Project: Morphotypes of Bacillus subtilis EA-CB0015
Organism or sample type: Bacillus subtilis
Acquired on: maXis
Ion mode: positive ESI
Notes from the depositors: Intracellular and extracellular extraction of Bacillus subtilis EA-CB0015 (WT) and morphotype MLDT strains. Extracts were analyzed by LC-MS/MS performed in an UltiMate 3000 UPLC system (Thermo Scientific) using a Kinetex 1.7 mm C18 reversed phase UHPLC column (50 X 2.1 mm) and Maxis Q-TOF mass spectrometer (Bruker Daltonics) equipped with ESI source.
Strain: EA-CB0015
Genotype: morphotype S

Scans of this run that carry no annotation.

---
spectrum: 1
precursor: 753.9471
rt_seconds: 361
mz_values: [115.0872,184.1081,187.1421,188.1459,198.1223,199.1246,226.1188,227.1215,245.1347,283.1378,309.1546,310.1484,327.1628,328.1686,461.2315,518.3362,701.4087,711.8423,733.3928,736.4202,739.9339,746.4221]
intensity_values: [17.9,6.8,13.9,4.6,33.9,5.5,100.0,12.2,7.9,5.7,17.7,6.3,21.9,6.2,5.2,4.7,5.1,5.0,7.6,5.5,6.9,5.7]

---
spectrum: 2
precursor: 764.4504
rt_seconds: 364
mz_values: [101.0683,102.0587,115.0664,115.0900,140.0700,185.1235,197.1327,198.1235,212.1033,226.1186,233.1261,244.1276,245.0921,264.1281,283.1428,309.1556,315.8795,327.1622,626.2906,722.3585,744.8670,753.4238]
intensity_values: [8.1,7.3,6.1,18.5,6.8,11.1,5.4,12.8,5.7,100.0,5.9,5.4,6.3,9.5,9.1,9.4,6.5,9.0,6.1,7.1,5.4,7.4]

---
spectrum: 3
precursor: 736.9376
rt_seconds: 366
mz_values: [102.0568,115.0885,171.1393,187.1451,212.1059,213.0877,226.1175,227.1183,229.1227,231.0986,231.1323,243.1250,279.2751,296.2903,330.1650,398.3266,426.3192,540.3943,542.7177,558.2839,575.3371,736.9374]
intensity_values: [24.5,39.5,10.0,25.8,9.8,8.4,100.0,10.1,11.1,12.5,9.4,8.4,10.0,23.8,13.4,15.6,23.3,9.6,9.4,10.3,11.4,12.4]

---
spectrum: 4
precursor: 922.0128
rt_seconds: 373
mz_values: [172.0672,214.9063,293.1630,350.9777,498.9579,530.2299,644.0137,770.8823,790.9823,922.0128]
intensity_values: [4.7,3.7,4.0,4.2,3.9,5.2,14.3,4.0,5.3,100.0]

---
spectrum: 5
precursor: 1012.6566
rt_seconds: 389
mz_values: [199.1806,227.1746,228.1766,245.1859,326.2388,328.2118,342.2018,360.2131,423.2503,423.2825,441.2906,442.2946,459.2764,536.3661,554.3759,555.3600,572.3607,653.4473,654.4479,685.4465,686.4498,687.4501]
intensity_values: [9.8,54.0,7.9,12.7,5.8,94.0,7.4,13.6,7.2,10.5,100.0,32.7,8.1,7.4,58.7,10.0,6.4,22.7,15.2,34.9,21.4,6.3]

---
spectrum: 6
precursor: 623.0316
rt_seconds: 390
mz_values: [269.9347,287.9461,289.9413,329.9577,331.9513,333.9500,349.9648,351.9588,353.9545,373.9651,393.9679,413.9734,415.9703,455.9887,457.9875,475.9932,477.9886,478.9917,540.0057,541.0105,558.0190,623.0318]
intensity_values: [3.9,4.9,7.0,5.6,12.7,4.7,4.1,6.4,4.6,4.8,25.7,14.2,16.2,18.6,6.1,25.1,41.4,4.0,100.0,12.0,25.7,84.3]

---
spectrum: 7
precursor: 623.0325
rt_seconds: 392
mz_values: [204.9728,269.9367,289.9399,331.9521,333.9484,351.9610,352.9458,373.9681,393.9690,395.9628,413.9756,415.9728,455.9862,457.9846,475.9925,477.9881,478.9895,540.0054,541.0074,558.0151,559.0174,623.0308]
intensity_values: [4.6,5.8,9.4,12.3,4.7,9.6,4.8,5.0,25.6,5.5,14.8,17.1,21.7,6.5,24.6,37.4,4.8,100.0,10.8,35.6,6.5,90.7]

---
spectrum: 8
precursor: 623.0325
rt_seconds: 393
mz_values: [287.9485,289.9440,291.9387,309.9497,329.9575,331.9522,333.9516,351.9593,353.9535,393.9696,413.9754,415.9725,455.9864,457.9809,475.9925,477.9886,478.9842,540.0062,541.0069,558.0168,559.0191,623.0320]
intensity_values: [5.7,8.6,5.5,4.5,4.7,15.5,5.2,12.2,6.3,28.0,14.9,15.7,22.6,7.2,24.5,45.9,5.5,100.0,12.2,33.9,5.8,86.2]

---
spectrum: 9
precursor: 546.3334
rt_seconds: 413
mz_values: [97.0637,123.0820,173.0888,252.0728,263.0492,284.2649,289.1534,319.1088,320.1142,339.1317,345.2113,375.1715,376.1740,389.2244,394.1863,431.2303,432.2474,453.1952,483.2179,487.2321,487.2977,509.2697]
intensity_values: [4.8,4.4,3.8,4.3,9.0,5.0,3.9,34.6,4.3,4.2,4.3,100.0,24.4,5.3,4.5,33.8,7.7,4.5,4.3,4.3,5.8,5.4]

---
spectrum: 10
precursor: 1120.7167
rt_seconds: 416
mz_values: [132.9889,140.1429,229.1054,270.1185,315.2381,335.8781,365.2531,370.1038,455.3063,456.3080,569.4260,600.2018,732.4969,779.4896,804.4870,805.4808,878.3927,896.4684,938.3962,938.4770,1049.6520,1120.7142]
intensity_values: [5.4,5.0,5.5,4.7,4.9,4.8,6.2,5.7,6.5,6.0,5.1,7.4,8.8,6.1,16.8,9.9,5.9,5.8,6.6,5.4,5.2,100.0]

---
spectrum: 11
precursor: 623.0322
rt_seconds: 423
mz_values: [269.9348,287.9505,289.9449,290.9276,291.9365,311.9503,331.9550,351.9608,373.9626,391.9731,393.9708,413.9740,415.9738,455.9859,457.9832,475.9927,477.9881,478.9852,540.0060,541.0092,558.0167,623.0305]
intensity_values: [4.9,4.6,7.1,4.5,4.4,4.5,11.8,7.8,4.5,5.1,24.6,17.5,15.9,21.0,6.9,21.6,37.5,5.0,100.0,14.7,38.1,93.4]

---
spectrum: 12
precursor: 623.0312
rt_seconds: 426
mz_values: [269.9368,289.9436,291.9360,331.9558,351.9597,353.9563,393.9709,413.9765,415.9727,416.9657,455.9868,457.9837,475.9966,477.9885,478.9856,494.0034,540.0072,541.0089,558.0172,559.0234,602.0227,623.0332]
intensity_values: [4.9,7.5,5.9,10.6,11.1,6.0,25.1,20.5,13.8,4.9,20.6,6.0,25.3,41.3,5.5,4.8,100.0,10.2,31.5,5.2,5.2,89.7]

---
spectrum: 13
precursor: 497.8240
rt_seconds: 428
mz_values: [102.0552,130.0507,181.1603,183.1126,185.1632,199.1812,200.1886,201.1235,213.1586,215.1014,227.1742,228.1763,229.1159,245.1835,267.2467,282.2116,300.2169,310.2036,328.1939,342.1983,423.2802,441.2776]
intensity_values: [26.0,19.3,31.8,21.3,14.6,95.2,13.1,58.0,22.1,16.6,100.0,14.5,56.1,22.2,19.2,30.0,14.6,60.1,54.5,26.9,17.5,37.0]

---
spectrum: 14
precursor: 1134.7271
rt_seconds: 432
mz_values: [328.1847,356.2440,395.2693,441.2672,463.2601,469.3295,470.3395,583.4216,594.3493,666.4053,720.4844,747.4888,779.4883,780.4944,781.4905,818.4925,819.4910,950.5469,1060.5790,1062.6553,1063.6444,1134.7257]
intensity_values: [3.4,5.0,2.6,4.0,4.3,4.4,3.4,3.0,3.1,2.6,3.4,3.0,15.1,11.9,3.2,18.7,6.9,3.2,2.8,4.7,3.5,100.0]

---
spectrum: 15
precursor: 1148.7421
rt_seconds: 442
mz_values: [186.1447,201.1215,213.1626,370.2584,371.2625,414.2593,441.2660,442.2807,463.2497,483.3460,484.3480,666.4041,760.5438,761.5370,779.4730,780.4966,832.5015,833.5035,952.5541,1076.6858,1077.6891,1148.7435]
intensity_values: [3.8,4.7,3.9,9.2,10.3,3.7,5.6,5.0,5.8,8.5,3.8,3.8,5.0,4.3,13.7,9.3,21.0,12.4,3.9,6.4,4.7,100.0]

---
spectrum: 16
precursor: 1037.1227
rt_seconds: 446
mz_values: [201.1216,245.1859,328.1833,342.2055,342.2373,441.2688,554.3548,569.3898,685.4457,686.4550,703.4109,1008.6450,1009.6695,1028.5748,1030.6599,1031.6500,1032.5200,1032.6497,1033.5621,1033.6571,1034.6530,1035.6050]
intensity_values: [6.9,8.8,6.7,8.7,7.4,19.2,6.2,7.5,25.0,14.3,13.1,17.4,7.9,6.6,13.1,27.4,6.1,100.0,8.3,71.7,21.0,6.3]

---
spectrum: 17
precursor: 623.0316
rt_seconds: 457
mz_values: [287.9481,289.9436,290.9286,291.9370,309.9525,329.9537,331.9532,333.9460,351.9581,353.9557,393.9677,395.9686,413.9783,415.9716,455.9849,457.9814,475.9926,477.9887,540.0036,541.0126,558.0151,623.0308]
intensity_values: [5.5,6.9,4.3,5.2,4.5,4.0,12.1,4.2,9.7,4.2,19.4,4.0,11.3,12.8,17.8,4.8,23.2,34.3,100.0,10.7,29.5,78.3]

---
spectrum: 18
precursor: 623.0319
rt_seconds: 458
mz_values: [125.9920,269.9376,289.9417,290.9271,329.9597,331.9536,351.9590,353.9575,391.9718,393.9695,413.9748,415.9698,455.9854,456.9883,457.9793,475.9951,477.9893,478.9845,540.0052,541.0064,558.0168,623.0315]
intensity_values: [4.7,4.3,8.8,4.6,4.9,12.3,10.9,4.3,4.9,22.8,12.4,14.6,17.7,4.1,6.3,23.1,40.5,5.1,95.9,12.2,32.5,100.0]

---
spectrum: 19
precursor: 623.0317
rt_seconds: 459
mz_values: [269.9359,289.9430,291.9354,329.9566,331.9527,333.9464,351.9582,353.9578,373.9619,393.9685,395.9644,413.9750,415.9714,455.9883,457.9800,475.9943,477.9894,478.9801,540.0058,541.0079,558.0179,623.0323]
intensity_values: [5.4,7.4,6.1,5.2,11.8,5.0,7.8,5.5,4.8,26.6,5.0,16.8,14.8,21.2,6.7,24.7,41.5,5.5,100.0,9.9,30.6,80.1]

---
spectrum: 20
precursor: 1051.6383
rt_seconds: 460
mz_values: [227.1756,328.1896,342.1873,356.2431,360.2099,441.2654,469.3222,471.2634,582.4153,681.4830,685.4483,686.4562,909.5902,1022.6823,1023.6472,1023.6973,1044.6627,1046.6672,1047.5413,1047.6689,1048.6713,1049.6339]
intensity_values: [12.0,10.7,6.3,5.9,10.8,12.7,7.4,5.7,9.5,6.3,26.0,14.9,7.1,11.3,6.1,8.7,12.4,61.7,11.3,100.0,41.0,8.0]

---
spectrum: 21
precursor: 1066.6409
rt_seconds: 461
mz_values: [201.1235,269.1867,273.1910,274.9723,342.1973,441.2643,458.3061,685.4655,724.4565,895.5923,968.6331,1031.5957,1044.6298,1044.6896,1045.6180,1045.6804,1046.6555,1048.6410,1049.6637,1061.6620,1063.6411,1066.6440]
intensity_values: [7.0,4.5,4.7,4.5,7.8,10.0,4.5,9.8,7.6,4.8,5.0,4.5,5.7,6.1,6.7,7.6,7.4,8.0,6.3,4.7,4.9,100.0]

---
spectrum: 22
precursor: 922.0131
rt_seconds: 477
mz_values: [269.0341,300.2657,302.1519,310.9329,383.1595,422.9478,453.1267,523.4747,524.4714,563.1536,806.5433,825.3646,922.0098]
intensity_values: [5.9,6.4,5.2,7.6,4.9,6.8,5.4,6.3,6.8,4.9,5.1,5.7,100.0]

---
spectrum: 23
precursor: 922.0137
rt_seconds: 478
mz_values: [95.0887,210.9091,237.1163,298.1868,327.2875,363.9907,391.0972,396.2439,458.1729,523.4794,732.3085,789.9938,922.0192]
intensity_values: [5.2,6.4,5.6,5.3,5.2,7.8,5.6,6.0,5.0,18.1,5.3,6.2,100.0]

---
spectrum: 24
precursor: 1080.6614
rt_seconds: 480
mz_values: [245.1964,370.2575,387.1380,441.2726,442.2657,455.2765,483.3351,484.3115,554.3495,596.4103,597.4467,685.4426,686.4693,738.4682,1036.6748,1037.6704,1058.6923,1062.6398,1063.6713,1075.7063,1076.6432,1080.6639]
intensity_values: [9.8,9.6,8.2,19.2,9.0,8.7,11.6,9.3,11.2,7.6,8.8,19.8,11.5,7.8,11.0,10.5,9.9,9.8,7.9,9.1,11.2,100.0]

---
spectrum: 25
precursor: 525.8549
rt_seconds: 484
mz_values: [102.0579,130.0532,135.1147,185.1647,197.1232,199.1814,201.1245,215.1023,227.1768,228.1770,229.1181,237.2203,245.1866,328.1905,329.1871,338.2737,342.1980,360.2131,366.2642,384.2760,441.2647,497.3620]
intensity_values: [20.3,25.9,15.5,22.1,15.4,48.1,47.3,14.8,100.0,19.8,35.7,41.7,18.9,31.7,18.2,17.6,24.6,16.6,22.9,16.8,49.0,17.2]

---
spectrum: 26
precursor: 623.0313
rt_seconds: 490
mz_values: [269.9364,287.9473,289.9446,290.9265,291.9355,311.9482,329.9559,331.9526,351.9591,393.9698,413.9744,415.9727,455.9873,457.9866,475.9951,477.9898,478.9867,540.0079,541.0075,558.0192,559.0222,623.0345]
intensity_values: [5.1,5.4,10.2,5.2,5.1,6.5,6.2,15.6,10.5,31.4,19.1,18.7,26.3,10.0,27.6,44.3,6.0,100.0,14.9,27.7,5.1,87.0]

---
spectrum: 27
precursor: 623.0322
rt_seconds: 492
mz_values: [269.9359,287.9446,289.9425,290.9259,291.9375,329.9555,331.9534,351.9595,353.9564,373.9658,393.9698,413.9764,415.9734,455.9844,457.9817,475.9928,477.9894,478.9870,540.0060,541.0097,558.0172,623.0316]
intensity_values: [6.7,6.4,6.5,7.0,6.8,6.2,16.7,9.7,5.6,5.2,28.9,15.9,17.8,20.8,7.2,21.8,39.3,5.0,100.0,11.8,36.6,83.1]

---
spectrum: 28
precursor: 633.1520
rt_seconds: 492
mz_values: [167.0561,223.0630,224.0628,225.0440,226.0457,227.0443,285.0079,286.0079,287.0097,299.0567,300.0587,301.0584,303.0141,308.0297,355.0644,356.0728,357.0721,358.0547,358.0775,361.0293,363.0364,633.1536]
intensity_values: [6.2,13.0,5.0,10.1,4.3,7.0,8.1,10.8,8.6,7.0,6.3,6.7,4.1,3.8,8.9,8.3,10.5,4.0,7.8,6.9,3.9,100.0]

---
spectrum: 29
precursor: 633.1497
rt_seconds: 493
mz_values: [223.0553,224.0625,225.0561,226.0473,227.0439,267.0009,285.0119,286.0196,287.0046,288.0081,299.0616,300.0646,301.0562,304.0260,355.0664,356.0744,357.0725,358.0724,360.0240,361.0235,362.0303,633.1506]
intensity_values: [16.2,14.5,5.7,6.5,13.2,7.1,15.1,5.3,5.4,5.1,8.6,10.6,16.6,6.2,7.6,5.8,27.0,8.9,7.4,10.7,6.4,100.0]

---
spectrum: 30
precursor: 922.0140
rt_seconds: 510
mz_values: [121.0626,125.1356,138.9011,233.9417,284.8154,285.8230,286.0085,307.1508,346.7805,358.3016,360.3119,413.2007,473.9406,505.1624,537.4666,922.0106]
intensity_values: [3.8,4.1,4.6,4.7,4.6,4.2,4.7,3.9,4.5,5.0,3.9,4.3,3.8,4.4,4.5,100.0]

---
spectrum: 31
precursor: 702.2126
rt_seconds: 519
mz_values: [164.0049,167.0540,223.0644,224.0634,225.0429,281.0493,285.0087,286.0074,297.0809,299.0601,300.0665,303.0224,355.0677,356.0692,357.0595,359.0276,360.0271,361.0197,371.0998,373.0882,429.0905,431.0851]
intensity_values: [15.5,21.2,66.3,12.9,53.3,11.5,48.7,17.2,12.3,81.9,18.1,19.7,100.0,30.7,15.4,69.4,14.4,14.6,15.2,19.9,17.7,15.5]

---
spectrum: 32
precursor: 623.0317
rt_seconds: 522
mz_values: [267.9427,287.9468,289.9447,290.9291,331.9521,349.9641,351.9591,352.9447,353.9545,393.9684,395.9664,413.9782,415.9729,455.9881,457.9837,475.9928,477.9875,478.9838,540.0057,541.0095,558.0168,623.0309]
intensity_values: [5.2,5.7,7.3,5.2,17.5,5.3,13.3,5.4,6.6,27.8,7.0,16.3,19.0,23.6,8.6,25.4,47.9,6.2,100.0,16.6,35.3,92.2]

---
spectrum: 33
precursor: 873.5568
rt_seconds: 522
mz_values: [127.0405,148.0316,179.0680,203.9513,284.8162,285.2354,300.2566,358.8586,450.2771,537.4792,630.5388,631.3228,632.2740,632.3275,645.3463,646.3475,659.3516,701.1192,704.4640,712.5103,871.6249,873.5536]
intensity_values: [1.8,2.2,2.8,1.8,3.8,2.2,3.1,1.8,2.2,2.4,2.2,10.3,2.2,5.7,5.5,2.2,2.5,1.8,1.8,2.1,1.9,100.0]

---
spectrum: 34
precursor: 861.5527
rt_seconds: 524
mz_values: [107.0524,149.0635,163.1151,164.1133,190.9041,205.1221,219.1721,415.1749,416.1763,471.2350,472.2356,473.2448,527.3021,528.3104,529.2988,563.2339,564.2330,581.2382,619.3105,675.3504,731.4272,732.4286]
intensity_values: [5.2,7.0,15.6,6.1,5.2,10.5,10.4,100.0,35.4,85.2,19.5,6.8,85.7,23.9,5.4,10.7,6.2,7.1,12.0,9.2,11.9,8.2]

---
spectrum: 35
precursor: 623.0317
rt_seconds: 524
mz_values: [204.9715,269.9348,287.9449,289.9445,290.9253,331.9539,333.9496,351.9597,352.9418,373.9677,393.9718,413.9762,415.9699,455.9881,457.9839,475.9941,477.9872,478.9863,540.0060,541.0115,558.0177,623.0304]
intensity_values: [5.6,6.3,5.4,14.2,5.9,16.1,5.3,10.1,6.6,5.7,26.3,21.0,19.1,26.6,9.5,24.3,42.5,5.0,100.0,10.6,34.3,81.3]

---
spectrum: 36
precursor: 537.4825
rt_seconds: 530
mz_values: [97.0966,123.1185,166.0436,179.1094,195.0668,195.0963,225.0884,235.1093,253.0400,270.0619,280.8950,281.2960,282.2768,283.2820,284.2988,298.0583,299.2984,307.0986,309.1021,365.1678,366.1668,381.8127]
intensity_values: [6.1,6.3,6.2,6.4,6.5,6.2,6.5,6.7,29.2,7.3,6.3,23.0,100.0,12.0,6.5,6.3,11.5,9.6,9.5,19.0,17.2,8.5]

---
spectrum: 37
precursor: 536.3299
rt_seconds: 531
mz_values: [133.0988,147.1154,177.0116,209.0799,252.9865,253.0415,254.0471,271.0489,282.2817,283.2816,299.3046,309.1063,310.1073,311.1129,327.1145,365.1662,366.1691,383.1720,406.1931,421.2321,422.2346,499.2808]
intensity_values: [1.9,6.7,1.9,1.7,1.5,100.0,12.1,4.6,13.3,5.4,1.7,83.3,18.8,4.9,6.0,80.8,20.7,3.3,1.8,12.2,2.4,1.6]

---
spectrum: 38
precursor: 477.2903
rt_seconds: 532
mz_values: [105.0728,147.1177,152.0645,177.0115,189.1672,213.7528,235.1309,251.0482,253.0412,253.9741,254.0466,271.0543,272.0602,294.0663,309.1038,310.1092,311.1135,327.1020,365.1652,366.1678,383.1888,474.3416]
intensity_values: [1.3,8.5,1.2,4.2,2.4,1.2,1.3,1.7,100.0,1.3,12.6,4.9,1.7,2.7,51.9,10.6,1.9,2.4,23.4,7.5,1.3,1.3]

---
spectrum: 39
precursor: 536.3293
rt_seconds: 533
mz_values: [109.1035,123.1163,177.0114,253.0423,254.0438,271.0534,282.2799,294.0647,299.3090,309.1047,310.1088,327.1162,350.1297,365.0984,365.1659,366.1708,367.1734,379.7692,383.1749,421.2327,422.2461,499.2763]
intensity_values: [2.5,2.8,2.9,83.7,10.6,5.1,26.6,3.1,4.0,100.0,20.0,6.2,2.7,3.1,74.0,18.9,3.8,3.2,4.8,7.2,3.1,4.2]

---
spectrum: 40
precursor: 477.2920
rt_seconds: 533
mz_values: [98.9154,107.0506,133.0911,135.0810,135.1196,139.0906,147.1190,177.0120,205.0859,231.2057,234.0863,253.0407,254.0484,263.0859,271.0580,294.0728,309.1018,310.1061,365.1662]
intensity_values: [2.5,4.5,4.1,3.1,2.8,2.5,10.5,2.7,2.8,3.4,2.4,100.0,7.5,2.6,4.9,5.7,28.3,7.2,14.9]

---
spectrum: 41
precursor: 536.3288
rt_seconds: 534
mz_values: [201.0441,249.1069,253.0428,254.0472,271.0564,282.2802,283.2816,299.2949,309.1036,310.1079,327.1126,328.1160,355.0659,363.1718,365.1646,366.1755,367.1662,381.8085,421.2252,422.2332,423.1790,499.2796]
intensity_values: [3.9,4.3,64.2,8.0,3.9,41.3,5.4,9.8,100.0,18.6,5.3,4.1,4.1,3.9,81.2,16.8,4.4,4.1,8.0,7.9,3.9,5.0]

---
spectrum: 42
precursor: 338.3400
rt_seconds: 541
mz_values: [95.0853,97.0991,100.0667,109.1050,111.0800,114.0953,121.1049,125.0929,139.0165,143.1241,156.1390,191.1818,195.1608,198.1869,198.2234,205.1937,240.2698,261.2521,321.3099]
intensity_values: [45.7,39.8,49.3,57.2,42.0,84.1,78.3,67.4,50.0,48.6,100.0,38.4,41.3,38.4,50.7,42.0,52.2,38.4,48.6]

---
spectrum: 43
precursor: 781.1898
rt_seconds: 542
mz_values: [209.0861,223.0670,224.0644,225.0429,226.0436,285.0080,286.0105,299.0607,300.0641,301.0586,355.0685,356.0697,357.0696,358.0720,359.0270,360.0222,361.0207,371.1084,372.0994,373.0880,375.0803,781.1873]
intensity_values: [5.2,8.2,5.6,6.3,6.7,8.4,5.7,22.2,11.2,10.9,20.4,23.4,28.7,5.1,17.4,13.1,10.9,9.5,6.0,5.2,4.8,100.0]

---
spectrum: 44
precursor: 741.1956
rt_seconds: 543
mz_values: [147.0669,149.0436,167.0222,167.0565,194.9987,225.0413,239.0943,240.0992,241.0953,281.0533,283.0371,299.0594,300.0610,301.0582,341.0160,344.9744,355.0692,359.0285,360.0346,361.0360,415.0323,417.0367]
intensity_values: [8.9,23.1,5.2,46.0,5.9,22.5,44.3,8.5,6.2,21.5,5.9,100.0,32.7,22.0,6.8,18.6,19.1,70.1,16.1,9.1,16.8,9.0]

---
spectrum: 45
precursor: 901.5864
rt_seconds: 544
mz_values: [111.1224,195.0056,299.2555,300.2648,313.2204,313.2733,314.2716,402.0932,405.1307,425.1463,537.4861,538.4807,583.8392,591.2352,631.3356,645.3488,646.3580,647.2995,647.3529,659.3650,660.3727,901.5895]
intensity_values: [0.9,2.5,2.6,2.1,1.1,3.0,1.7,0.9,1.2,1.2,0.7,1.5,0.7,0.8,1.6,8.8,2.6,0.7,0.8,5.4,1.6,100.0]

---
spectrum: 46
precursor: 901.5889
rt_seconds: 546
mz_values: [97.1023,124.0886,127.0410,181.0525,195.0033,221.1139,285.2378,299.2586,313.2773,314.2831,328.2842,537.4869,538.4856,539.4973,631.2964,631.3387,645.3494,646.3435,659.3640,660.3652,673.3723,901.5878]
intensity_values: [1.1,1.0,0.9,0.9,2.6,0.8,1.6,3.1,4.3,1.7,0.9,1.8,3.2,0.9,1.1,2.3,10.5,4.2,7.5,1.9,2.1,100.0]

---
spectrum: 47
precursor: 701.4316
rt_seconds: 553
mz_values: [95.1297,112.0887,120.0894,146.0741,150.1090,163.0770,164.0094,223.0986,279.1141,285.0056,285.1360,286.8377,341.1617,349.1717,350.0859,397.1860,405.2002,450.2462,613.5610,643.3695,697.7057,701.4331]
intensity_values: [7.4,6.3,6.4,6.3,5.9,5.7,18.1,5.9,7.2,7.5,6.6,7.5,7.3,9.3,7.4,7.9,6.3,5.8,6.3,8.0,6.4,100.0]

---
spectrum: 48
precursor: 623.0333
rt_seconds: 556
mz_values: [269.9381,287.9493,289.9401,290.9294,329.9594,331.9534,349.9653,351.9568,353.9545,373.9654,393.9686,413.9738,415.9706,455.9870,457.9804,475.9947,477.9890,540.0064,541.0082,558.0164,559.0231,623.0319]
intensity_values: [4.7,4.4,7.7,5.9,4.2,11.6,5.2,7.2,5.9,5.3,23.5,17.7,14.4,18.5,6.0,23.1,39.7,100.0,9.4,33.2,4.2,90.5]

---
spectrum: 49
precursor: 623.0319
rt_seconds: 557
mz_values: [125.9928,269.9369,274.9323,287.9449,289.9431,290.9204,309.9552,331.9519,351.9577,353.9520,393.9687,395.9697,413.9769,415.9726,455.9864,457.9808,475.9941,477.9872,540.0053,541.0109,558.0187,623.0331]
intensity_values: [5.4,7.1,5.3,5.6,8.0,6.8,6.1,14.4,13.3,7.3,30.1,5.9,20.8,15.2,20.0,5.6,22.0,45.5,100.0,13.7,35.7,81.1]

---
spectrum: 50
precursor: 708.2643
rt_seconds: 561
mz_values: [124.0859,131.9744,333.0492,334.0686,369.0895,418.1234,433.1191,495.2628,551.3134,597.1663,651.2021,652.2140,653.2117,667.2374,668.2417,669.2347,670.2327,671.2307,672.2068,685.2510,692.2336,708.2604]
intensity_values: [6.7,6.3,8.6,8.0,6.6,6.7,13.8,7.7,7.9,7.2,23.8,12.4,8.9,100.0,36.3,56.1,27.0,11.9,6.4,19.4,6.4,8.7]

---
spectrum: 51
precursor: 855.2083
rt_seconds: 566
mz_values: [190.8984,195.0078,223.0618,225.0419,285.0067,286.0126,287.0038,299.0578,300.0667,301.0587,355.0682,356.0688,357.0662,358.0637,359.0266,360.0298,361.0249,371.1052,372.0901,373.0916,431.0790,855.2065]
intensity_values: [6.8,5.8,12.8,7.4,8.4,11.7,6.1,22.1,16.7,21.5,56.2,48.0,33.3,11.2,28.9,16.7,13.6,10.1,9.0,14.1,9.4,100.0]

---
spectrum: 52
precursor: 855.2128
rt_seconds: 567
mz_values: [190.9012,223.0636,224.0667,225.0440,285.0080,299.0565,300.0623,301.0557,355.0684,356.0697,357.0691,358.0716,359.0262,360.0301,361.0200,371.0949,372.1037,373.0792,373.1135,431.0883,432.0855,855.2041]
intensity_values: [21.4,21.3,12.4,30.0,21.3,40.7,11.0,27.8,60.0,53.7,38.6,11.9,38.4,17.9,10.9,11.2,20.5,13.8,11.5,16.7,10.2,100.0]

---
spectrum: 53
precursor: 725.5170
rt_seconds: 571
mz_values: [97.1033,101.0635,109.1021,115.1136,123.0354,193.1913,199.0742,208.0546,241.0673,243.0856,283.1177,313.2667,351.1786,365.1977,447.2940,469.2759,470.2885,483.2909,497.3109,607.3868,685.4302,725.5190]
intensity_values: [5.7,5.6,7.4,6.2,4.7,8.2,4.7,4.8,4.7,11.2,7.1,8.1,5.5,7.6,10.7,22.8,8.7,4.7,6.3,5.1,13.9,100.0]

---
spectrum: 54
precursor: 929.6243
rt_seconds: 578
mz_values: [125.0245,133.0677,183.0935,190.0204,279.9129,299.2557,307.1870,341.2962,361.1896,377.9171,385.2119,519.2752,531.3881,554.4012,615.5797,645.3415,646.3480,647.3387,687.4101,688.4011,784.9483,929.6177]
intensity_values: [4.1,4.1,4.0,5.4,4.7,13.0,4.7,5.6,5.1,4.0,4.1,5.2,4.6,4.0,5.2,7.3,5.9,4.3,5.1,4.1,4.4,100.0]

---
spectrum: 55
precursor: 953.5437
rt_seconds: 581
mz_values: [107.0502,149.0585,163.1095,164.1177,205.1223,249.1089,397.1609,415.1738,416.1706,563.2291,564.2246,565.2372,569.3004,619.2931,620.2934,675.3478,676.3585,677.3582,711.2841,729.2914,731.4141,732.4142]
intensity_values: [18.2,13.1,10.4,6.5,24.7,6.5,6.6,19.7,8.9,100.0,33.2,7.4,6.8,48.8,33.0,63.5,15.9,9.1,6.6,9.9,42.1,10.0]

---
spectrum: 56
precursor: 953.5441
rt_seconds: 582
mz_values: [107.0511,149.0581,163.1129,205.1239,415.1786,471.2314,513.2132,527.3014,563.2283,564.2292,565.2394,619.1866,619.2851,620.2926,675.3519,676.3497,677.3730,729.2906,731.4212,732.4172,733.4312,768.3273]
intensity_values: [4.6,6.7,32.5,6.8,17.7,11.9,4.9,4.9,100.0,30.1,9.0,4.8,43.4,16.5,50.1,11.9,6.4,4.9,26.0,14.0,4.2,4.8]

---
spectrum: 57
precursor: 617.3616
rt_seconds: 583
mz_values: [109.0734,123.0489,153.0529,190.9033,191.0964,209.0854,219.1751,232.9530,237.1064,259.1679,260.1665,280.0543,335.0972,336.1278,338.1110,353.9480,393.2994,448.3375,477.9857,554.9559,560.5269,615.5804]
intensity_values: [4.8,4.1,8.2,4.3,4.3,7.1,35.7,4.9,4.5,5.5,6.3,5.9,4.3,17.6,5.8,4.6,4.3,7.5,7.1,4.3,4.5,100.0]

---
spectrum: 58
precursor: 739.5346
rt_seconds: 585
mz_values: [95.0914,96.0943,109.0300,109.0873,127.0396,156.0509,179.0631,197.0758,200.9567,203.0405,212.0300,241.0278,309.0258,327.2577,394.2226,457.2361,461.2888,483.2528,483.2980,497.3158,569.3738,739.5328]
intensity_values: [4.8,4.8,5.3,3.9,3.9,3.8,5.0,6.3,4.1,4.5,3.8,4.1,3.9,3.9,4.5,5.4,5.2,3.9,11.7,5.0,7.7,100.0]

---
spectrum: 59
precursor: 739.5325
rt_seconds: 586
mz_values: [123.0408,127.0385,138.0662,145.0977,178.1591,190.0429,243.1343,257.0784,265.1032,271.1161,297.1199,345.1319,366.9391,457.2627,458.2293,483.2918,497.3091,539.4907,546.9307,569.3815,570.3829,739.5316]
intensity_values: [7.1,10.3,7.0,7.3,6.9,6.4,9.8,6.6,8.7,6.9,6.0,9.5,7.4,20.7,6.4,17.0,13.8,6.5,6.1,40.4,27.8,100.0]

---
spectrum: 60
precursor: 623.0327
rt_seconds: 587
mz_values: [125.9913,269.9355,289.9493,291.9374,329.9566,331.9519,333.9524,351.9588,352.9421,393.9715,395.9651,413.9759,415.9648,455.9852,457.9837,475.9881,477.9880,478.9814,540.0073,541.0154,558.0159,623.0336]
intensity_values: [5.5,5.7,4.7,6.0,5.9,10.0,6.4,8.1,5.7,31.9,6.1,19.4,11.4,21.1,6.9,23.1,34.2,5.6,100.0,12.9,30.6,84.3]
